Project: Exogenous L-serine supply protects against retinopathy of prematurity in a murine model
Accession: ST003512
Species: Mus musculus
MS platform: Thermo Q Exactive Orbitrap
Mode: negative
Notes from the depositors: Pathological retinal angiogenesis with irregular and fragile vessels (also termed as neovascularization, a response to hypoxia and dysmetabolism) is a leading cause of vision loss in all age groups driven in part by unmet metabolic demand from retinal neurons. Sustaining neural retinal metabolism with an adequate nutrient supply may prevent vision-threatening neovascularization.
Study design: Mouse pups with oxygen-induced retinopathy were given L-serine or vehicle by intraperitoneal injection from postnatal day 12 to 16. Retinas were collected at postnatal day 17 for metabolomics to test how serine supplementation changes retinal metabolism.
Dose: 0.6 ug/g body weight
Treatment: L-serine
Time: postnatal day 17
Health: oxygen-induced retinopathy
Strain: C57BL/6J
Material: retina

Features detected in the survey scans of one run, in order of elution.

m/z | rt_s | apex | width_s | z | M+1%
175.0233 | 1052 | 1.2e4 | 142 | - | -
172.9151 | 1053 | 1.9e4 | 21 | - | -
311.9004 | 1056 | 1.5e4 | 63 | - | -
147.0284 | 1059 | 2.7e4 | 47 | - | -
292.8903 | 1067 | 1.0e5 | 66 | - | -
310.9008 | 1067 | 7.2e4 | 66 | - | -
370.8674 | 1067 | 1.7e4 | 72 | - | -
312.8975 | 1073 | 1.2e4 | 62 | - | -
265.1467 | 1077 | 3.1e4 | 10 | - | -
131.0348 | 1077 | 2.4e4 | 17 | - | -
90.0085 | 1078 | 1.1e4 | 19 | - | -
212.8334 | 1081 | 2.1e4 | 135 | - | -
313.9297 | 1081 | 1.4e4 | 63 | - | -
172.9159 | 1082 | 2.3e4 | 10 | - | -
334.9372 | 1082 | 1.3e4 | 70 | - | -
196.0513 | 1084 | 1.3e4 | 8 | - | -
329.0291 | 1085 | 4.2e4 | 8 | 1 | 19
172.9148 | 1085 | 2.3e4 | 17 | - | -
164.0101 | 1086 | 2.2e4 | 8 | - | -
94.9958 | 1089 | 3.7e4 | 14 | - | -
203.8330 | 1089 | 2.7e4 | 93 | - | -
214.8315 | 1089 | 2.1e4 | 164 | - | -
167.9818 | 1092 | 3.2e4 | 260 | - | -
136.9351 | 1092 | 1.5e4 | 84 | - | -
132.8664 | 1092 | 1.2e4 | 83 | - | -
120.0188 | 1093 | 3.0e4 | 26 | - | -
184.9928 | 1094 | 2.1e4 | 100 | - | -
168.9792 | 1094 | 2.1e4 | 200 | - | -
135.0284 | 1095 | 3.2e4 | 173 | - | -
198.8636 | 1095 | 2.0e4 | 221 | - | -
148.9717 | 1095 | 1.9e4 | 229 | - | -
263.0959 | 1095 | 1.7e4 | 27 | 1 | 25
205.8312 | 1097 | 2.6e4 | 80 | - | -
96.9835 | 1097 | 2.4e4 | 305 | - | -
187.8650 | 1098 | 1.3e4 | 81 | - | -
120.0151 | 1099 | 4.4e4 | 691 | - | -
178.9822 | 1099 | 4.3e4 | 65 | - | -
449.1035 | 1099 | 4.2e4 | 10 | 1 | 18
154.0606 | 1099 | 2.1e4 | 31 | - | -
172.9986 | 1099 | 1.4e4 | 26 | - | -
187.1073 | 1101 | 2.6e4 | 37 | - | -
134.0458 | 1101 | 1.2e4 | 40 | - | -
195.0495 | 1102 | 8.0e4 | 149 | - | -
197.9924 | 1102 | 3.2e4 | 107 | - | -
118.0495 | 1102 | 1.6e4 | 43 | - | -
281.1065 | 1102 | 1.3e4 | 30 | - | -
221.0293 | 1103 | 4.9e4 | 71 | - | -
94.9622 | 1104 | 3.6e4 | 8 | - | -
244.9598 | 1106 | 2.5e4 | 258 | - | -
198.9897 | 1106 | 2.3e4 | 84 | - | -
156.9427 | 1108 | 6.6e4 | 228 | - | -
94.9961 | 1108 | 3.6e4 | 15 | - | -
172.9973 | 1108 | 2.1e4 | 65 | - | -
154.9809 | 1108 | 1.2e4 | 40 | - | -
147.0284 | 1111 | 2.9e4 | 23 | - | -
120.0189 | 1112 | 3.3e4 | 70 | - | -
197.9961 | 1112 | 1.3e4 | 44 | - | -
94.9627 | 1113 | 3.6e4 | 15 | - | -
172.9160 | 1113 | 2.3e4 | 13 | - | -
172.9987 | 1113 | 1.6e4 | 16 | - | -
94.9623 | 1122 | 3.6e4 | 13 | - | -
172.9150 | 1122 | 2.3e4 | 12 | - | -
216.9203 | 1122 | 1.2e4 | 16 | - | -
318.8567 | 1126 | 7.0e4 | 12 | - | -
158.9238 | 1126 | 3.1e4 | 20 | - | -
340.8386 | 1128 | 1.7e4 | 13 | - | -
174.9606 | 1129 | 3.0e4 | 272 | - | -
154.9809 | 1131 | 1.1e4 | 8 | - | -
235.9522 | 1132 | 1.8e4 | 154 | - | -
197.9018 | 1133 | 1.1e4 | 63 | - | -
118.9168 | 1136 | 2.5e4 | 50 | - | -
96.9683 | 1137 | 9.6e4 | 94 | - | -
210.9124 | 1137 | 2.0e4 | 158 | - | -
136.9350 | 1140 | 1.7e4 | 91 | - | -
85.9983 | 1140 | 1.2e4 | 65 | - | -
172.9980 | 1143 | 1.8e4 | 18 | - | -
116.9502 | 1143 | 1.3e4 | 25 | - | -
147.0283 | 1144 | 2.3e4 | 24 | - | -
256.9598 | 1145 | 3.3e4 | 271 | - | -
254.9054 | 1145 | 1.2e4 | 151 | - | -
94.9627 | 1148 | 3.2e4 | 10 | - | -
99.9244 | 1158 | 4.9e4 | 109 | - | -
94.9622 | 1158 | 3.3e4 | 28 | - | -
143.9141 | 1159 | 2.3e4 | 119 | - | -
177.9016 | 1162 | 1.3e4 | 108 | - | -
350.8593 | 1163 | 1.9e4 | 70 | - | -
78.9578 | 1165 | 7.4e4 | 23 | - | -
196.9085 | 1166 | 1.7e4 | 92 | - | -
126.9036 | 1169 | 8.5e4 | 663 | - | -
114.9328 | 1169 | 5.9e4 | 83 | - | -
94.9957 | 1169 | 3.3e4 | 24 | - | -
172.9971 | 1169 | 1.8e4 | 24 | - | -
116.9497 | 1169 | 1.4e4 | 24 | - | -
236.9514 | 1172 | 2.6e4 | 89 | - | -
273.8820 | 1173 | 2.3e4 | 73 | - | -
116.9040 | 1173 | 1.3e4 | 36 | - | -
273.8898 | 1175 | 2.6e4 | 114 | - | -
120.0189 | 1175 | 2.5e4 | 41 | - | -
147.0283 | 1175 | 2.1e4 | 36 | - | -
176.8937 | 1175 | 1.4e4 | 85 | - | -
172.9981 | 1176 | 1.8e4 | 11 | - | -
116.9502 | 1176 | 1.3e4 | 10 | - | -
94.9627 | 1180 | 3.3e4 | 7 | - | -
118.9255 | 1180 | 3.2e4 | 90 | - | -
192.9099 | 1181 | 5.6e4 | 105 | - | -
94.9623 | 1184 | 3.3e4 | 5 | - | -
172.9150 | 1184 | 2.3e4 | 5 | - | -
196.9013 | 1186 | 2.6e4 | 99 | - | -
294.8869 | 1187 | 1.5e4 | 143 | - | -
94.9962 | 1188 | 3.3e4 | 7 | - | -
94.9628 | 1188 | 2.9e4 | 7 | - | -
196.9032 | 1188 | 1.8e4 | 77 | - | -
124.0059 | 1191 | 7.7e4 | 108 | - | -
78.9577 | 1191 | 6.2e4 | 11 | - | -
228.9141 | 1191 | 1.6e4 | 149 | - | -
274.8793 | 1191 | 1.3e4 | 81 | - | -
176.9278 | 1192 | 2.1e4 | 186 | - | -
94.9623 | 1195 | 3.4e4 | 24 | - | -
118.0396 | 1199 | 1.7e4 | 29 | - | -
131.0348 | 1201 | 2.7e4 | 29 | - | -
157.0505 | 1201 | 1.9e4 | 14 | - | -
90.0085 | 1201 | 1.3e4 | 18 | - | -
94.9626 | 1202 | 3.2e4 | 7 | - | -
134.9717 | 1203 | 4.9e4 | 200 | - | -
96.9683 | 1205 | 8.0e4 | 22 | - | -
370.8675 | 1205 | 1.9e4 | 84 | 1 | 29
195.9380 | 1206 | 1.2e4 | 214 | - | -
172.9151 | 1209 | 2.4e4 | 22 | - | -
311.9003 | 1209 | 1.5e4 | 141 | - | -
150.9366 | 1209 | 1.5e4 | 154 | - | -
208.9332 | 1209 | 1.5e4 | 131 | - | -
293.8899 | 1210 | 2.4e4 | 131 | - | -
304.9266 | 1210 | 2.0e4 | 147 | - | -
147.0283 | 1210 | 1.6e4 | 21 | - | -
80.9639 | 1212 | 2.8e4 | 189 | - | -
168.9473 | 1212 | 1.7e4 | 148 | - | -
172.9976 | 1215 | 1.9e4 | 15 | - | -
94.9958 | 1217 | 3.4e4 | 10 | - | -
226.9491 | 1217 | 1.3e4 | 262 | - | -
310.9008 | 1219 | 8.1e4 | 137 | - | -
78.9578 | 1219 | 6.5e4 | 100 | - | -
234.9201 | 1219 | 3.6e4 | 260 | - | -
94.9622 | 1223 | 3.4e4 | 10 | - | -
313.9297 | 1223 | 1.6e4 | 179 | - | -
136.9350 | 1224 | 1.6e4 | 48 | - | -
188.9642 | 1226 | 2.7e4 | 260 | - | -
210.9124 | 1226 | 2.6e4 | 64 | - | -
172.9152 | 1226 | 2.2e4 | 10 | - | -
172.9276 | 1227 | 1.3e4 | 141 | - | -
238.8905 | 1228 | 7.9e4 | 39 | - | -
305.0467 | 1228 | 1.4e4 | 18 | - | -
94.9961 | 1230 | 3.6e4 | 10 | - | -
172.9980 | 1230 | 2.0e4 | 10 | - | -
154.9808 | 1230 | 1.2e4 | 7 | - | -
147.0283 | 1233 | 1.5e4 | 11 | - | -
250.9051 | 1233 | 1.3e4 | 93 | - | -
96.9683 | 1234 | 7.2e4 | 76 | - | -
94.9627 | 1234 | 3.4e4 | 29 | - | -
172.9155 | 1234 | 2.5e4 | 11 | - | -
131.0349 | 1235 | 3.1e4 | 33 | - | -
233.9229 | 1237 | 5.5e4 | 266 | - | -
172.9985 | 1237 | 1.7e4 | 11 | - | -
398.8234 | 1237 | 1.5e4 | 10 | - | -
147.0283 | 1240 | 1.3e4 | 11 | - | -
156.9535 | 1244 | 3.1e4 | 147 | - | -
94.9955 | 1244 | 2.2e4 | 4 | - | -
94.9959 | 1248 | 3.4e4 | 12 | - | -
172.9972 | 1248 | 1.7e4 | 15 | - | -
172.9162 | 1248 | 1.4e4 | 14 | - | -
216.9204 | 1260 | 1.3e4 | 142 | - | -
108.0190 | 1262 | 1.3e4 | 33 | - | -
94.9623 | 1263 | 3.3e4 | 18 | - | -
172.9987 | 1263 | 1.2e4 | 35 | - | -
222.9136 | 1264 | 2.7e4 | 182 | - | -
90.0084 | 1268 | 1.5e4 | 8 | - | -
228.9569 | 1270 | 1.2e4 | 68 | - | -
137.0261 | 1271 | 1.9e4 | 249 | - | -
222.9255 | 1271 | 1.2e4 | 55 | - | -
256.9132 | 1271 | 1.2e4 | 62 | - | -
94.9964 | 1273 | 2.8e4 | 25 | - | -
262.9063 | 1273 | 2.2e4 | 61 | - | -
234.9310 | 1274 | 3.1e4 | 247 | - | -
400.8667 | 1275 | 1.6e4 | 36 | - | -
136.9350 | 1275 | 1.2e4 | 31 | - | -
322.8850 | 1281 | 1.5e4 | 47 | - | -
188.9379 | 1285 | 8.5e4 | 54 | - | -
122.9661 | 1285 | 4.6e4 | 58 | - | -
294.9024 | 1285 | 4.6e4 | 40 | - | -
334.8951 | 1285 | 3.5e4 | 42 | - | -
268.9232 | 1285 | 3.4e4 | 43 | - | -
300.9030 | 1285 | 1.4e4 | 62 | - | -
224.9146 | 1285 | 1.3e4 | 53 | - | -
238.8905 | 1288 | 4.4e4 | 35 | - | -
328.8781 | 1288 | 1.3e4 | 50 | - | -
166.9559 | 1289 | 1.9e4 | 58 | - | -
94.9624 | 1291 | 3.2e4 | 32 | - | -
416.8407 | 1292 | 1.2e4 | 36 | - | -
350.8689 | 1295 | 2.0e4 | 43 | - | -
244.9045 | 1296 | 6.8e4 | 50 | - | -
310.8764 | 1296 | 4.1e4 | 46 | - | -
